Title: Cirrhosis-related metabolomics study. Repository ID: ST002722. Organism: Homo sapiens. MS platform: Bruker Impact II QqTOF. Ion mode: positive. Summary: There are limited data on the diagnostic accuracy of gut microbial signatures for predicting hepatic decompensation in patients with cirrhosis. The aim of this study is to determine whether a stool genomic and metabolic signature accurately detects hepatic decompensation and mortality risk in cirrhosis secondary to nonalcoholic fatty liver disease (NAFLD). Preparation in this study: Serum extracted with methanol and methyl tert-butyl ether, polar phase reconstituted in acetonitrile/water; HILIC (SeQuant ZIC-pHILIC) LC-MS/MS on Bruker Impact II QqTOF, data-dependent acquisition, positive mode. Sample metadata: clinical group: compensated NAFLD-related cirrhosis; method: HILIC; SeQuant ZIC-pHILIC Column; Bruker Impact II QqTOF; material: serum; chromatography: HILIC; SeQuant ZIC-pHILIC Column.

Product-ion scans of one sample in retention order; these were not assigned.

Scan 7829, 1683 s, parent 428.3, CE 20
155.0 496 / 313.3 838 / 314.3 277 / 393.2 999 / 394.3 230

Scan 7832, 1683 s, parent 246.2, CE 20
246.2 999

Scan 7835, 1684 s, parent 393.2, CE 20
149.0 999

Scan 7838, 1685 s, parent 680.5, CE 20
663.5 999 / 664.5 545

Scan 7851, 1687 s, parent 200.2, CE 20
81.1 966 / 95.1 999

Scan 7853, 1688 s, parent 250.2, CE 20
250.2 999

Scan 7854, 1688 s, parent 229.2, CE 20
67.1 436 / 69.1 174 / 81.1 418 / 83.1 287 / 95.1 999 / 97.1 163 / 109.1 496 / 175.2 139

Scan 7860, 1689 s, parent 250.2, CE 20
250.2 999

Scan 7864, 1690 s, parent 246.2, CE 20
246.2 999

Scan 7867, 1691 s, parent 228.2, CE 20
67.1 362 / 69.1 221 / 81.1 352 / 83.1 263 / 95.1 999 / 97.1 226 / 109.1 479 / 111.1 112 / 119.1 95 / 175.2 148 / 193.2 107

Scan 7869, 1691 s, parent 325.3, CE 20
99.0 999

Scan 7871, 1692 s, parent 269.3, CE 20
251.0 999

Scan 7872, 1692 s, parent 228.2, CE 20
67.1 542 / 69.1 265 / 81.1 457 / 83.1 406 / 93.1 150 / 95.1 999 / 97.1 233 / 109.1 647 / 111.1 159 / 175.2 301 / 193.2 201

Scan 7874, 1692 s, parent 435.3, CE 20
433.2 999

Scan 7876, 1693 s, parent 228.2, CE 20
67.1 390 / 69.1 274 / 81.1 428 / 83.1 256 / 93.1 104 / 95.1 999 / 97.1 178 / 109.1 502 / 123.1 111 / 133.1 136 / 175.2 165 / 193.2 147

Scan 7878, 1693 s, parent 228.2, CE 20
67.1 413 / 69.1 284 / 81.1 369 / 83.1 352 / 93.1 105 / 95.1 999 / 96.1 142 / 97.1 207 / 109.1 531 / 119.1 109 / 175.2 212 / 193.2 108

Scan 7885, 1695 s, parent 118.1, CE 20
118.1 999

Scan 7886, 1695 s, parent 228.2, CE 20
67.1 439 / 69.1 295 / 81.1 597 / 83.1 471 / 93.1 175 / 95.1 999 / 97.1 292 / 109.1 670 / 175.2 160 / 193.2 270

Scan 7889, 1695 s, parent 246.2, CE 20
88.1 501 / 226.2 450 / 246.2 999

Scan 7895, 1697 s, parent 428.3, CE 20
99.0 183 / 155.0 463 / 313.3 999 / 314.3 219 / 393.2 871 / 394.3 249

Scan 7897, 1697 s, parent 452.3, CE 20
155.0 572 / 263.2 419 / 337.3 999 / 339.3 403 / 417.3 544 / 419.3 516

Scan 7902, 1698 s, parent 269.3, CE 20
224.0 530 / 251.0 999

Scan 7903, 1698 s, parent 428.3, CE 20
155.0 533 / 313.3 999 / 314.3 177 / 393.2 994

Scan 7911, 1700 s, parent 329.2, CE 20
91.1 779 / 99.0 999 / 311.3 665

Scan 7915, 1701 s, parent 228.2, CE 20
67.1 351 / 69.1 179 / 81.1 310 / 83.1 370 / 95.1 999 / 97.1 165 / 109.1 537 / 175.2 197

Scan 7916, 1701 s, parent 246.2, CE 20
246.2 999

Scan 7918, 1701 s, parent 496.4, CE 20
104.1 402 / 184.1 400 / 496.3 999

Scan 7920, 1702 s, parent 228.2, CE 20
67.1 427 / 69.1 235 / 81.1 452 / 83.1 320 / 95.1 999 / 97.1 178 / 109.1 568 / 175.2 173 / 193.2 138

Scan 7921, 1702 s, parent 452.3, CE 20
155.0 903 / 263.2 443 / 337.3 999 / 339.3 652 / 417.2 669 / 419.3 427

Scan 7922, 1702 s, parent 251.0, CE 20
224.0 999
